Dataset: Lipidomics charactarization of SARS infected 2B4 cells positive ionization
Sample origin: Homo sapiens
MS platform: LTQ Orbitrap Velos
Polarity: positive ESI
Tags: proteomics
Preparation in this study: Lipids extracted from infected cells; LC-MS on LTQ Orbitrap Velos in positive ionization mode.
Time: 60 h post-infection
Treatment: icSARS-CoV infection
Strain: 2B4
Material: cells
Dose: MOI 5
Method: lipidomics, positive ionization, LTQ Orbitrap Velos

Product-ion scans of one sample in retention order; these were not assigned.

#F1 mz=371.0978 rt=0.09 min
355.0670 9
339.0397 3
299.0600 10
285.0077 100
281.0497 7
274.9351 6
268.9766 8
268.2594 4
266.9961 7
256.9253 7
200.8624 4
149.0435 6
111.0432 5
91.0569 15

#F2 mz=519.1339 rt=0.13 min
510.2950 14
507.4203 39
503.0690 45
501.9394 48
500.9619 100
473.8800 15
459.1702 22
456.8942 17
455.7957 32
433.9943 54
422.8529 22
404.9803 24
382.8199 23
379.7749 14

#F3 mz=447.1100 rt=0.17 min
361.0233 100
360.0262 17
359.0259 12
344.9923 7
343.0128 50
342.0114 10
326.9804 9
261.0717 35
241.1042 10
187.0952 12
167.0536 8
149.0438 35
149.0222 14
91.0570 5

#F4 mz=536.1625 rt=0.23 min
520.9150 3
415.0336 35
359.0263 15
344.9740 24
341.0156 8
326.9633 4
299.0599 100
281.0494 66
239.0932 5
225.0416 3
223.0621 9
221.0828 11
167.0544 14
149.0439 42

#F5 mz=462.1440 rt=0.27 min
462.1407 12
445.0686 100
444.0868 19
432.8711 2
429.1254 2
427.0821 4
420.9764 2
418.1740 3
409.2800 2
406.0531 3
402.0315 2
368.0603 2
267.2952 2

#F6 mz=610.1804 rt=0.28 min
418.9917 7
415.0331 9
400.9818 11
355.0674 100
344.9739 6
299.0597 19
285.0078 35
281.0493 14
239.0933 13
225.0410 3
221.0828 27
167.0542 4
149.0438 13
91.0568 4

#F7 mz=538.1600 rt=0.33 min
522.9124 23
521.9152 27
417.0313 62
346.9721 33
301.0571 100
300.0602 41
299.0597 90
283.0467 71
282.0499 31
281.0493 59
184.0721 20
167.0541 23
151.0407 21
149.0439 84

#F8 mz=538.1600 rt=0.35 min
528.9899 4
522.0878 2
521.1379 100
520.3843 23
519.4811 6
505.0905 31
504.1947 2
339.2468 2
283.0046 9
282.0263 4
281.0181 9

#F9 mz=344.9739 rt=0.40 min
327.0700 100
326.0720 39
317.0906 50
288.2869 31
171.1004 29
157.0846 52
143.0691 70
129.0535 35
125.0587 58
120.9653 36
115.0383 45
111.0433 69
101.0592 29
95.0852 31

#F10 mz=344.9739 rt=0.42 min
328.9686 4
328.1497 11
327.1346 100
326.1636 16
309.1644 6
301.0581 5
299.1448 6
285.1848 4
283.1345 4
245.0889 4
231.1646 4
227.1097 5
213.0586 9
199.0480 5

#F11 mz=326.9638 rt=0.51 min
326.9613 100
308.2204 6
280.2259 10
252.2025 5
251.1988 50
233.1878 10
233.0349 5
215.1782 8
133.1003 5
123.1161 7
121.1005 8
109.1005 17
96.9944 6
95.0850 18

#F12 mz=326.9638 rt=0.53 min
310.1272 11
309.1583 100
308.1736 60
299.1027 8
291.1245 8
283.1298 9
281.1411 8
269.1639 11
267.2276 7
253.1410 10
252.1345 7
251.0166 60
177.0761 11
133.0042 16

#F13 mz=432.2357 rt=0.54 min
432.2398 64
415.2487 7
414.2259 14
414.0777 100
396.2428 6
362.0243 18
360.0256 7
344.0159 7
298.2354 6
208.9517 7
177.1115 20
133.0850 82
120.0810 7
98.9835 59

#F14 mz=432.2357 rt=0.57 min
432.2411 7
423.8092 10
422.8506 8
415.1956 100
414.1794 55
413.3867 4
397.1447 7
396.2237 5
388.1682 6
343.9842 6
322.8632 21
321.8859 5
320.8837 28
211.0368 4

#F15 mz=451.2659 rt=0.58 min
433.2158 88
433.1783 60
432.2400 100
391.2123 46
351.1717 52
236.1458 49
133.0853 87
125.0953 54
123.0809 45
121.1002 51
120.0804 68
109.1002 51
108.0437 56
95.0851 75

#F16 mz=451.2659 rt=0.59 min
442.9109 16
441.9849 23
435.1494 6
434.1771 34
433.2406 100
432.2477 11
423.0847 7
416.2714 7
415.2193 13
408.1567 5
407.2274 9
405.2454 5
391.2091 8
353.2142 4

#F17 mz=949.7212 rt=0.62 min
940.8949 25
939.8893 41
938.4628 21
934.4621 24
932.4645 71
931.5672 100
930.6159 41
929.0253 54
916.3638 16
908.3824 23
905.5002 18
888.4774 17
852.0790 18
784.4533 16

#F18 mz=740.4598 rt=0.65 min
731.9658 9
731.1089 18
728.9149 16
723.3160 100
722.3384 71
719.2718 13
705.5260 16
704.3613 8
697.4010 11
696.2557 17
681.4978 8
680.4042 13
678.7963 10
309.3051 12

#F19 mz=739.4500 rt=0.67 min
730.4751 44
728.2425 18
727.3829 13
722.4463 49
721.3881 100
716.7057 10
712.7562 9
704.4985 12
703.4028 17
695.2855 9
679.2891 11
661.4098 8
641.5059 16
411.9747 11

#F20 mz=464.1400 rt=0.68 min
446.2706 54
445.9982 43
426.9735 41
404.9376 100
328.8376 33
216.1112 37
124.0566 35
123.0551 54
116.9205 34

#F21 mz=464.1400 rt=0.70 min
455.6547 22
454.9375 21
447.1277 91
446.1899 100
445.2657 14
442.1165 5
436.2496 8
429.3534 22
428.2006 8
422.1604 9
420.3278 8
404.2150 7
386.3310 6
382.2923 5

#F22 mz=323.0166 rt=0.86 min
323.0161 100
305.0255 5
304.0220 11
295.0222 4
251.0316 3
98.9837 1

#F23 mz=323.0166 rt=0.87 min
306.0216 26
305.1350 100
304.3084 19
295.1257 7
293.1344 6
288.0507 10
287.0283 7
279.1261 9
277.2832 11
267.2314 8
265.1204 6
263.1785 8
212.9751 6
210.9487 11

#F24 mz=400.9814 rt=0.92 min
392.9560 11
391.9140 13
386.0595 10
384.1807 25
383.1917 100
382.1970 13
365.2220 16
357.1830 7
355.3220 10
327.1644 7
301.1750 19
300.1695 27
299.1788 11
171.0300 7

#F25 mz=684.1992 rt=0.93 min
569.4003 7
429.0842 25
418.9922 7
400.9811 7
359.0257 100
355.0669 52
341.0157 50
299.0597 11
285.0086 20
281.0498 14
239.0932 12
225.0414 24
221.0828 28
149.0439 20

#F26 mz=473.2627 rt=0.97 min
465.0048 35
464.0174 18
456.2046 41
455.2412 100
450.8840 12
445.2625 7
431.1421 37
429.2648 23
427.3535 16
417.2719 16
416.3015 7
413.0823 27
400.3378 7
397.3436 7

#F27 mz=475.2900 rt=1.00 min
466.4626 7
458.1925 5
457.2233 15
431.3148 5
419.2012 100
416.1950 15
415.1832 3
413.2307 2
400.9848 3
363.1183 13

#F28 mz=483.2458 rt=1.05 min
474.0962 16
469.3216 4
466.1651 31
465.1087 100
453.4159 4
448.2886 6
447.1237 6
439.1532 7
437.7054 6
423.3807 5
415.1977 56
227.0388 16
199.1271 8
125.0877 5

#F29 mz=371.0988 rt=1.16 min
355.0669 38
324.0606 4
305.1380 4
299.0587 6
285.0076 100
281.0500 7
268.9777 5
268.2615 15
266.9966 8
168.0976 4
133.0855 7
129.0537 8
111.0434 7
91.0565 12

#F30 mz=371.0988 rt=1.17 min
355.0643 100
354.1941 3
353.2003 10
268.2127 6
259.1511 11
241.1500 5
147.0691 3
129.0640 3

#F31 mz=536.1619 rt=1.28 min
520.9152 11
415.0333 35
359.0258 15
344.9736 28
341.0153 8
326.9633 4
299.0596 100
281.0491 68
239.0934 6
225.0408 3
223.0621 8
221.0824 10
167.0543 13
149.0437 43

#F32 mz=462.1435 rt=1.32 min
457.4142 4
453.6987 5
452.9657 8
445.8296 5
445.0704 100
444.1151 24
443.3278 4
431.3484 7
427.2004 3
426.3274 4
418.2211 3
417.2573 4
402.2264 3
399.2372 3

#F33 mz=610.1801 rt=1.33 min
425.3239 3
418.9922 7
415.0334 8
400.9824 10
355.0673 100
344.9749 6
299.0598 19
285.0078 33
281.0493 12
239.0932 14
221.0828 26
167.0547 3
149.0438 13
91.0568 3

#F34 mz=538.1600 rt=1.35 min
522.9135 25
521.9152 32
417.0315 63
361.0239 21
346.9716 27
301.0567 100
300.0607 33
299.0598 78
283.0462 64
282.0489 23
281.0493 51
167.0543 17
151.0402 21
149.0438 77

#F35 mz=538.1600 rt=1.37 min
529.0449 2
521.9684 5
521.1042 100
520.2413 19
519.5113 7
505.0565 31
433.2574 2
353.2213 3
339.2258 3
282.9751 10
282.0684 3
280.9939 8

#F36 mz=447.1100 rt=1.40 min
438.8636 2
438.1696 3
431.0748 100
430.1870 11
429.2384 19
428.4059 5
416.2404 4
412.1447 2
403.1510 3
386.8234 3
343.0874 4
141.0310 2

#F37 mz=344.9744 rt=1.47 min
336.0688 5
329.0366 13
328.1831 9
327.1125 100
326.1735 10
317.2521 4
315.0517 3
309.1547 5
303.1996 3
301.2379 2
300.2287 3
285.2117 3
283.2135 3
233.1533 7

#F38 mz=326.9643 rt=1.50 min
326.9611 100
308.0609 2
297.0082 2
285.0090 2
268.9770 2
251.0448 2
251.0002 1
233.0339 3
174.9911 13
153.0688 2
133.0848 2
120.0472 1
109.1015 1
98.9837 50

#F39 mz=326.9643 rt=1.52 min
317.9455 2
310.1854 4
309.1647 21
308.2219 5
297.0452 3
291.2239 2
283.2377 2
267.0961 3
253.1788 4
250.9706 100
239.2349 3
177.0505 4
174.9203 9
133.0073 5

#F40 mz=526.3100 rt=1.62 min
517.9046 9
517.2116 6
513.1486 3
509.2914 24
508.2795 100
482.0200 5
463.2660 2
460.1295 3
421.1463 6
385.3118 21
370.3654 3
341.3162 21

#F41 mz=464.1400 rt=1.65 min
455.3378 39
452.9798 8
447.1744 75
446.1274 100
429.4012 7
428.7936 9
426.3561 5
421.3426 6
419.2213 7
418.3213 5
406.7039 7
403.9618 8
380.7848 6
196.9863 8

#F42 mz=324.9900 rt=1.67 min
309.0857 6
308.0725 20
307.0197 100
290.2194 13
289.2220 5
281.1958 10
279.2184 8
269.0659 8
267.2889 5
255.1038 11
233.2434 5
213.0286 4
211.1712 5
209.1429 4

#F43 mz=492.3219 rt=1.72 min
484.2859 8
483.5047 44
475.2874 100
474.2394 60
457.2624 14
448.1164 13
439.2660 8
436.3024 7
430.2542 6
418.1411 6
378.2195 8
375.3824 7
351.1539 7
344.1253 9

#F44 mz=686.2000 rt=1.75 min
674.4399 51
669.3112 15
668.5041 25
667.8234 7
657.9614 7
642.2730 7
431.0604 100
430.0941 27
429.0692 32
357.0912 22
355.0171 15
343.0112 7
342.0610 10
341.0783 8

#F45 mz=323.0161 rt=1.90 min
306.1505 13
305.1941 100
304.3091 13
295.1197 7
287.2793 8
281.9788 8
279.1703 9
277.1061 11
267.1597 7
263.2533 6
251.2665 5
235.1760 5
223.1470 8
210.9751 7

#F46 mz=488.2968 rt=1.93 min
480.3026 5
479.4320 23
472.1887 4
471.2205 49
470.2119 38
460.3285 4
445.6977 7
444.1836 18
429.1479 11
427.4330 6
416.3935 6
415.2847 100
401.0092 8
119.0152 5

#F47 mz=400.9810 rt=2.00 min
392.8223 16
391.9287 12
385.9599 48
384.0433 32
383.1911 100
365.2418 16
357.1075 15
341.2831 19
327.0454 12
301.1596 24
300.1888 39
299.1900 22
213.0967 12
201.0056 17

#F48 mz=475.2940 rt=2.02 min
466.3027 4
458.0493 5
457.1931 15
431.2199 3
429.4285 2
419.2013 100
416.2043 19
415.1781 4
413.2108 3
363.2143 12

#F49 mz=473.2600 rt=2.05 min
464.8476 36
464.0079 50
456.1460 47
455.1403 100
444.9908 8
437.7065 13
435.2842 8
431.1741 29
430.4500 10
429.2742 19
417.0495 38
413.0411 60
375.2833 9
369.1361 11

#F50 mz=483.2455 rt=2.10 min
474.0741 10
466.0142 26
465.0672 95
452.8682 8
447.1446 14
439.2943 9
438.2248 5
422.3867 9
421.2032 6
415.1853 100
410.6935 6
351.2267 4
337.3316 5
227.1716 13

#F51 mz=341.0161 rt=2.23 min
341.0134 100
332.9157 4
330.9169 4
324.9844 54
323.0153 4
285.2767 3
171.1482 7
154.1222 6
123.1159 3
111.1160 2
109.1004 4
97.1004 3
95.0849 5
91.0569 15

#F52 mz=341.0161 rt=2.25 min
325.9660 15
325.0671 12
324.1560 14
323.1204 100
322.1095 8
313.1932 5
305.1502 10
299.2324 4
297.1028 5
295.2182 4
285.2120 10
281.2339 8
267.2524 8
171.2192 7

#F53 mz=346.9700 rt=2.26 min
329.1786 2
329.0496 32
311.0390 7
269.9770 8
254.0435 7
239.0771 4
227.7611 2
226.2462 3
222.0063 2
184.1469 2
109.0470 3
108.0437 100
92.8644 2

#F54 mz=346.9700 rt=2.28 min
330.9998 3
330.0960 11
329.0820 100
328.2530 12
327.0701 3
319.1261 6
305.2612 3
304.2499 4
303.1676 7
301.2661 3
291.2171 3
287.1488 4
267.2535 3
108.0086 21

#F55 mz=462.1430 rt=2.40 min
453.2502 7
447.0090 2
446.0708 2
445.0986 100
444.1236 35
443.1774 4
427.4926 3
426.1249 2
418.2190 7
417.2407 3
403.9926 2

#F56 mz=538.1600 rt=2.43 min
538.1541 6
529.6081 3
522.9734 2
521.9445 4
521.0863 100
520.1689 19
519.4637 6
505.0595 32
433.2881 3
339.2704 2
282.9828 10
281.9670 5
280.9824 8

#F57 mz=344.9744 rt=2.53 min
328.9516 12
328.1403 10
327.1061 100
326.1612 11
317.2246 2
314.8770 3
301.0790 5
233.0714 3

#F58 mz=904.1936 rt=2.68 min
894.6777 17
887.2813 100
886.4888 64
874.5901 20
860.4398 52
832.9614 23
827.1490 10
817.5930 11
799.3017 14
791.8700 42
781.5215 9
760.4214 11
719.5272 14
567.4283 13

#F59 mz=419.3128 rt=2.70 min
410.2614 12
402.9467 12
402.0571 67
401.0764 83
383.1729 6
376.9699 6
375.2191 6
363.2084 100
297.0664 15
293.1584 21
275.0334 47
265.1897 25
148.9982 6
127.0988 32

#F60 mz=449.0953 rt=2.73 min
440.0334 2
433.0477 12
432.0341 100
431.1851 21
430.2109 4
405.0518 2
393.0856 4

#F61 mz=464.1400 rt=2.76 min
458.7480 7
455.8407 13
454.9102 20
447.1378 100
446.1496 78
445.3383 7
441.7578 5
429.1384 9
426.8511 4
422.0474 10
420.0970 9
418.2965 4
403.9135 12
348.2911 4

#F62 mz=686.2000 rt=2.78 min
676.8821 11
674.7606 16
674.0596 17
669.1891 33
668.3266 30
642.1663 10
509.6638 8
431.0362 100
430.0921 46
429.0610 49
357.0383 19
355.0951 13
341.9698 11
341.0391 11

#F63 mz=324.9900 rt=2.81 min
308.1671 24
307.1634 100
297.2613 9
290.2786 8
289.2822 14
282.2221 9
281.0309 11
279.1752 16
269.1306 26
265.1672 11
255.1526 17
251.1636 11
237.1426 8
211.0934 14

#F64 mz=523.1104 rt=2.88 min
514.9707 3
514.2703 4
506.1489 12
505.1353 100
504.2519 10
487.1271 3
479.1204 4
463.2636 2
184.1037 7

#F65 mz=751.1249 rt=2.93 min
734.1813 100
733.5580 28
732.4225 6
716.1567 68
707.5823 5
698.1658 5
691.5292 4
653.3965 4
652.6495 5
644.9400 6
619.7171 3
579.0471 4
490.3442 4
364.2900 4

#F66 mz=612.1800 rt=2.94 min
595.1074 45
357.0645 100
356.0667 41
355.0664 50
299.0603 15
287.0044 22
286.0071 16
285.0075 40
281.0514 17
223.0785 14
221.0824 30
183.0665 33
182.0587 16
149.0436 21

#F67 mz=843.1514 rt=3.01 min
808.1140 29
412.0425 100
411.0583 77
207.1756 2

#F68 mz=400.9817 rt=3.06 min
392.7440 13
385.8633 39
384.1881 27
383.0713 100
373.3506 8
365.2139 13
357.1469 8
345.3207 9
301.1867 10
300.1569 16
299.2103 16
227.1708 6
201.1048 8
199.1430 6

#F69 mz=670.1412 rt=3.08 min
653.7340 4
653.1320 100
652.2173 19
651.3278 3
647.8691 3
645.0519 3
633.7932 3
626.3042 4
583.2683 4
580.5065 3
572.4765 5
555.6566 3
547.9449 3
485.3633 3

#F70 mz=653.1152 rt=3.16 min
644.2980 5
636.3770 15
635.2117 100
631.2073 7
613.0945 4
609.3729 4
607.2341 4
517.1158 9
468.4378 13
467.3541 8
397.2073 4
353.3158 5
341.2321 5
184.0424 45

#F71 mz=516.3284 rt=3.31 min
508.2669 12
507.3995 41
500.2391 11
499.2809 100
498.1851 98
481.1771 17
480.1614 10
473.2472 25
463.0306 13
460.2998 23
457.4656 10
417.2385 14
373.2166 12
355.2288 9

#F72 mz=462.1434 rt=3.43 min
453.9026 4
453.1248 7
445.9158 3
445.1336 100
444.2174 29
429.0336 2
426.2280 2
403.1303 3
402.2586 3
376.9041 2

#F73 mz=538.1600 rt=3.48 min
522.0375 4
521.1151 100
520.1837 13
519.4830 2
505.0746 32
282.9935 12
281.9430 4
280.9919 7

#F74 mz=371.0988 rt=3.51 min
362.8670 4
355.0649 100
354.1851 4
353.2205 14
268.2491 5
259.1490 21
241.1354 5
147.0661 6
128.9538 5

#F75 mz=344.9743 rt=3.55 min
328.9702 20
328.1226 8
327.0733 100
326.1603 14
315.0955 3
313.2539 2

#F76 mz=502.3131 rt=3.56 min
485.1276 92
465.4347 53
409.0987 62
395.0688 85
328.2050 47
295.9854 41
274.0576 57
248.2384 46
193.8584 52
192.0200 41
165.7934 49
121.0274 100

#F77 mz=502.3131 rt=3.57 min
493.7727 6
493.1696 7
485.2727 100
484.1039 73
467.1992 7
466.1563 6
459.3623 9
431.0305 5
416.9221 5
416.2686 5
415.2055 19
366.8948 5
361.2422 42
281.0481 11

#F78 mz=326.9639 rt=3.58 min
326.9621 100
311.9369 2
309.0645 1
308.0602 5
286.0058 1
285.0074 3
268.9762 2
251.0461 1
233.0350 3
229.0995 1
174.9911 2
153.0687 2
133.0852 1
98.9837 19

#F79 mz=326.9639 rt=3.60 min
310.1490 5
309.1644 22
308.1642 6
296.9734 6
291.2173 3
283.1371 3
271.1867 3
270.1530 2
267.2936 2
253.1942 3
250.9702 100
177.2089 3
174.9415 8
133.0413 8

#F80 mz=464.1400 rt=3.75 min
458.4846 7
455.7742 4
455.0226 9
447.1197 100
446.1043 65
442.2743 3
433.0040 4
429.3354 3
420.0394 7
404.1075 9
402.1369 3
388.0010 4
328.9139 4
210.9968 3

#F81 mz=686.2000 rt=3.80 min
668.3713 7
651.3979 4
650.3040 4
642.3430 6
431.0599 100
430.0356 35
429.0632 41
357.0233 11
356.0737 12
355.0898 11
342.9880 8
342.0275 5
341.0448 7
221.0887 3

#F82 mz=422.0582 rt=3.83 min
413.8480 11
413.1830 30
404.8793 16
404.0566 100
403.0958 2
391.4827 3
387.3897 4
386.0861 14
349.9827 2

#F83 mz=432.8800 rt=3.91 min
212.9460 3
210.9486 20
208.9516 16
177.1110 7
133.0850 33
98.9835 100

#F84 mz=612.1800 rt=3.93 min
402.9792 26
357.0650 78
356.0667 30
355.0669 46
301.0554 26
299.0596 36
287.0047 74
286.0076 39
285.0074 100
281.0484 25
239.0930 29
221.0827 60
149.0437 43
91.0570 26

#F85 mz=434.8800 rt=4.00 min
426.7284 10
425.9513 21
423.6547 7
418.2331 7
417.2026 47
416.2699 10
412.4742 4
399.1641 3
375.3207 3
324.8356 36
322.8744 100
320.8843 38
281.1021 3
210.8369 9

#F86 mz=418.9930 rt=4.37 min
410.8780 7
410.1513 15
402.9774 11
402.1946 10
401.1252 100
400.3423 12
391.3102 5
389.1181 27
383.0668 6
374.9162 6
363.1477 40
293.1773 6
275.0417 14
127.0492 15

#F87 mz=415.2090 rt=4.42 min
406.3389 14
398.1815 4
397.1833 11
327.0565 4
295.0504 32
279.0576 3
277.0576 7
259.0699 3
247.0457 3
177.0517 3
132.9976 9
126.9641 8
119.0267 100
91.0885 3

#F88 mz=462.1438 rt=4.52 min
453.8790 9
453.0907 5
445.1173 100
444.2091 24
429.1209 2
427.0327 3
418.2971 2
409.1155 4
402.0737 2
390.3608 2
239.1163 3

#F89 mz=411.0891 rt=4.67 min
402.2385 31
397.2621 7
394.1458 33
393.0670 100
388.8438 5
383.1707 8
369.1510 26
367.4462 10
365.2941 7
351.2905 7
349.1180 10
318.0267 7
299.0730 6
274.9324 6

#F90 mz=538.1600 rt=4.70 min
529.7070 5
522.0557 2
521.1401 100
520.3842 18
519.4280 3
505.0783 41
283.0301 11
282.0049 3
281.0151 9

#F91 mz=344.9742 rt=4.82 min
338.2166 3
337.3943 2
330.0215 4
329.1798 21
328.0291 100
327.1713 16
311.2646 3
310.2068 3
302.1084 5
301.1552 2
239.1216 3
108.0557 3
